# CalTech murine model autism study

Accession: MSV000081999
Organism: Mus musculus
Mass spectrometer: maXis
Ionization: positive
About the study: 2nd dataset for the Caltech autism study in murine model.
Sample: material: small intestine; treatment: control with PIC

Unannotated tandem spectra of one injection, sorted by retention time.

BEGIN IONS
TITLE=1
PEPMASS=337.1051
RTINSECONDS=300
337.1076 999
335.2213 217
335.0063 98
334.2302 139
333.2695 102
332.2259 74
331.2148 106
308.9209 65
297.1689 94
290.9767 82
286.9931 111
280.0697 82
276.8573 156
262.9211 78
255.9898 90
250.9346 94
214.8708 78
167.0335 164
150.0593 90
133.1051 82
124.8995 70
80.9478 135
END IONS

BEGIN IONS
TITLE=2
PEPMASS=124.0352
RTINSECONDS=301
124.0384 999
113.0376 608
104.0165 695
102.0200 760
101.0279 478
99.9514 434
84.9607 869
END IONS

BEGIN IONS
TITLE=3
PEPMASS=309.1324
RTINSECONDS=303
309.1292 999
304.9363 58
298.1304 80
291.1897 98
277.1610 34
269.2842 40
269.0797 55
269.0282 80
262.0402 89
260.1054 98
256.9555 68
219.0221 184
152.0739 117
140.9226 74
135.0828 68
131.0002 55
102.0983 92
102.0505 92
END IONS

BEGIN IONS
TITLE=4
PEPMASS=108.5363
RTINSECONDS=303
106.5175 137
104.5296 115
98.5126 999
97.5150 146
96.0101 115
87.0059 97
END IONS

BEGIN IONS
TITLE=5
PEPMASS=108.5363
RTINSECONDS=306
98.9637 342
96.0076 999
90.9481 742
END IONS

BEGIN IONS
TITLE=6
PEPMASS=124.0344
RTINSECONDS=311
124.0378 999
121.0333 337
90.9471 402
78.0335 311
END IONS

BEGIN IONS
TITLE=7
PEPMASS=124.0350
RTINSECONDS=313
113.9640 678
95.0486 464
80.0478 999
END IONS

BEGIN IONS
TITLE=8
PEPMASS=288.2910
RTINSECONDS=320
288.2918 999
281.9019 65
271.1790 52
242.1646 80
230.9875 52
230.9209 42
229.1281 48
222.9335 59
221.9949 57
220.9397 50
214.9960 52
211.9595 42
202.9299 59
188.9634 59
168.0278 44
157.0085 40
154.1199 46
149.0155 61
129.0710 61
127.0456 88
113.0627 54
106.0843 124
END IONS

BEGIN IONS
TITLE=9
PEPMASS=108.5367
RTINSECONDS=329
99.0132 305
98.0165 777
96.0116 833
95.0153 999
87.0056 943
END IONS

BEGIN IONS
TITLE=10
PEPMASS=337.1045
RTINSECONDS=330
337.1040 999
335.2397 118
331.2086 127
322.9820 211
317.0984 103
315.9664 122
305.7500 162
304.0209 137
279.0054 206
276.9735 137
272.8746 98
271.8892 122
239.0461 98
238.9359 122
238.0147 93
211.9731 98
210.9412 108
202.9484 122
201.9449 118
166.9746 108
151.0163 260
149.0151 152
END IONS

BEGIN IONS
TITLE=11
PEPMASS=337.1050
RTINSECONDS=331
337.1051 999
335.1417 76
313.9714 99
310.8942 92
305.1382 65
298.9551 61
290.1120 168
276.9202 72
273.9650 122
265.0745 103
261.0279 65
258.9861 80
257.1192 122
238.1314 84
236.1398 88
215.1355 92
168.9755 61
161.0131 107
158.9463 76
151.0057 111
141.1463 95
118.0044 126
END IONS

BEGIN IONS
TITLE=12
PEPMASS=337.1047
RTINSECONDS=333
337.1054 999
300.9694 74
290.9483 78
282.1914 141
277.9942 172
263.2080 102
262.9136 82
257.9937 94
257.0896 74
257.0098 118
247.9928 125
236.1691 82
235.1615 98
233.9570 90
232.9611 94
215.0038 137
176.8945 106
161.1360 94
151.0937 86
143.0881 86
140.0693 98
135.0013 110
END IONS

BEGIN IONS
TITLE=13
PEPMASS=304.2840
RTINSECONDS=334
304.2819 999
269.9778 135
267.9955 127
262.0242 94
257.9905 106
257.0056 115
256.9361 94
256.8631 115
256.2617 94
255.7615 123
254.0042 139
221.0039 94
209.9609 102
203.9601 90
190.0362 164
189.0139 111
184.9502 123
176.9432 139
170.9952 115
150.9544 106
149.0143 82
89.0709 98
END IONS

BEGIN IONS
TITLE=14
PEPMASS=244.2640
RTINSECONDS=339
244.2672 999
236.0490 64
221.9595 100
189.1338 92
163.0804 100
158.9946 119
157.0122 115
149.9386 68
149.0070 64
END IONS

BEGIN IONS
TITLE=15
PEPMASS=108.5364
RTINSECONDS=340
105.0294 250
99.9489 210
96.0082 240
87.0049 999
END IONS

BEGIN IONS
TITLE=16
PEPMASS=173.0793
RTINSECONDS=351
173.0789 918
169.9484 101
157.0110 267
150.0134 999
148.9761 77
148.0475 81
145.0758 129
133.0480 69
113.9406 85
END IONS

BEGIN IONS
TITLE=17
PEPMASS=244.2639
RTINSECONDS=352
242.2837 406
226.2556 718
212.1481 843
210.9041 687
206.0360 999
200.9053 937
190.0348 843
161.0941 687
149.0126 468
END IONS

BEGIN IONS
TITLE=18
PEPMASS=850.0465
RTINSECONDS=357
850.0387 262
848.0466 73
810.0172 111
809.0026 155
808.0013 999
807.9142 78
783.7507 67
604.8272 69
583.9714 64
563.9584 64
530.5664 73
498.1691 64
494.9799 71
463.2909 67
369.9498 62
339.9383 78
332.2634 64
316.0751 78
233.9760 69
129.1021 73
120.0757 69
104.0537 93
END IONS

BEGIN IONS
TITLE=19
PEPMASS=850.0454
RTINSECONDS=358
850.0517 361
846.1857 61
817.8103 47
817.3120 62
810.0244 48
808.0011 999
800.2013 57
767.2590 63
731.3383 46
720.8594 53
690.4822 43
675.9781 66
666.8308 44
655.9888 84
543.9666 56
408.0364 61
381.2108 49
367.0070 49
340.4098 43
297.0968 46
245.9355 66
175.9894 53
END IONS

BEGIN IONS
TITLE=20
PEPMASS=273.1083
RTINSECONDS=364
273.1075 999
254.0995 206
245.0900 185
236.0916 501
214.0728 156
206.0692 836
203.0146 146
191.0204 153
169.0546 92
167.0200 142
161.0996 92
149.0386 121
149.0106 103
148.0346 92
148.0047 117
140.0478 107
139.0361 309
135.0823 498
134.9932 92
132.0934 89
126.0244 139
120.0918 121
END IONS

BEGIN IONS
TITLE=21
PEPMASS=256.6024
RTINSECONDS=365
254.0938 238
251.0701 86
251.0381 169
246.0954 89
246.0635 92
245.0939 365
245.0519 75
236.0861 321
228.1023 121
227.0878 77
227.0269 109
214.0699 103
207.1044 89
190.2355 129
185.0109 77
177.0107 100
169.0534 299
140.9657 77
135.0806 999
130.9884 75
119.0827 227
101.0569 92
END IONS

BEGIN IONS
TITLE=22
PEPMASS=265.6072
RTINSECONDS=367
254.0995 999
251.0568 98
246.0931 135
245.0941 793
236.0923 496
227.0589 146
214.0315 154
191.0248 90
181.0720 116
178.0564 586
177.0049 199
169.0493 113
165.0500 90
164.0641 131
161.0137 165
149.0151 98
143.0421 131
135.0828 481
131.0438 158
131.0079 105
107.0874 372
79.0207 109
END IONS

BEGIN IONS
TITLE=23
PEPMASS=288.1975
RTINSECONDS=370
288.1988 999
283.9215 72
271.1735 210
270.0104 82
267.9653 122
261.1328 72
257.0114 105
254.0990 76
250.0127 108
246.9592 112
243.2018 89
241.2487 72
239.1780 138
199.1504 89
194.0442 82
185.1965 99
184.2061 266
176.1492 95
174.9609 89
169.0020 72
162.0869 72
97.1031 102
END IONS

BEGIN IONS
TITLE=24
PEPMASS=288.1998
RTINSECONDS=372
288.2012 999
273.1699 78
271.1817 129
271.1281 84
269.2606 63
268.2625 66
265.0188 60
264.9134 54
263.0879 72
250.8845 54
235.0680 75
230.9583 69
230.9233 72
229.1664 78
214.1567 87
213.9775 75
185.9907 96
184.2039 90
131.1087 135
130.9993 60
111.1154 57
97.1014 66
END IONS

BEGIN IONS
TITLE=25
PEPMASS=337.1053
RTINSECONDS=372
337.1060 999
335.2108 54
331.2140 71
309.9165 76
303.2323 60
290.8239 46
270.9316 43
255.9646 98
254.8475 43
254.1966 65
253.7218 46
247.0022 81
234.9454 49
231.8652 52
227.1295 60
224.0254 87
175.0332 49
168.0243 41
157.0117 128
151.0946 95
151.0132 81
95.0796 65
END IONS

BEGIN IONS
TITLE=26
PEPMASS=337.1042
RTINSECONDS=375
337.1066 999
335.2192 142
335.0802 76
331.2211 145
321.0198 73
308.8998 164
308.0304 98
302.9250 80
302.0707 102
291.9387 87
266.9727 113
260.8379 73
259.9626 109
243.0485 84
223.0974 76
215.0747 73
215.0156 94
209.1707 120
184.9985 94
124.9918 76
121.0309 102
100.9911 105
END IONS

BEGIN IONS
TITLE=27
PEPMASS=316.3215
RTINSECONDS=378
316.3251 999
314.3118 41
300.1084 35
294.9696 36
283.0755 32
279.1238 36
260.9853 50
252.9887 43
248.0189 53
244.9822 33
235.0643 30
227.9565 40
224.9367 36
222.2098 47
217.9869 29
206.0263 32
186.1468 35
172.9363 38
149.0587 68
140.1468 33
106.0846 40
106.0521 35
END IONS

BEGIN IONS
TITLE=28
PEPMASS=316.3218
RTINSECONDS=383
316.3235 999
299.2575 34
298.3157 58
293.0168 39
285.9622 40
282.9208 32
269.2736 44
262.1240 51
257.0102 63
256.0028 54
243.9777 38
240.0099 39
228.9802 42
223.9825 39
214.9932 31
205.9948 31
181.9687 43
170.9496 44
150.8937 38
149.0604 178
106.0852 42
88.0745 39
END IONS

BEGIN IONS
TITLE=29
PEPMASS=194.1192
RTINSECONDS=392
194.1201 999
185.0253 133
176.9930 117
170.0201 117
166.9871 69
164.9933 97
152.9948 81
149.0093 113
136.0482 146
135.0471 178
131.0012 49
89.0601 105
END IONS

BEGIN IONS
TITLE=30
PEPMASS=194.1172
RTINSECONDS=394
194.1198 999
185.0226 56
177.0146 195
171.9629 121
167.9868 125
166.9880 82
165.0005 130
158.1434 65
154.9323 78
135.0424 182
135.0230 95
133.0178 125
128.9870 125
END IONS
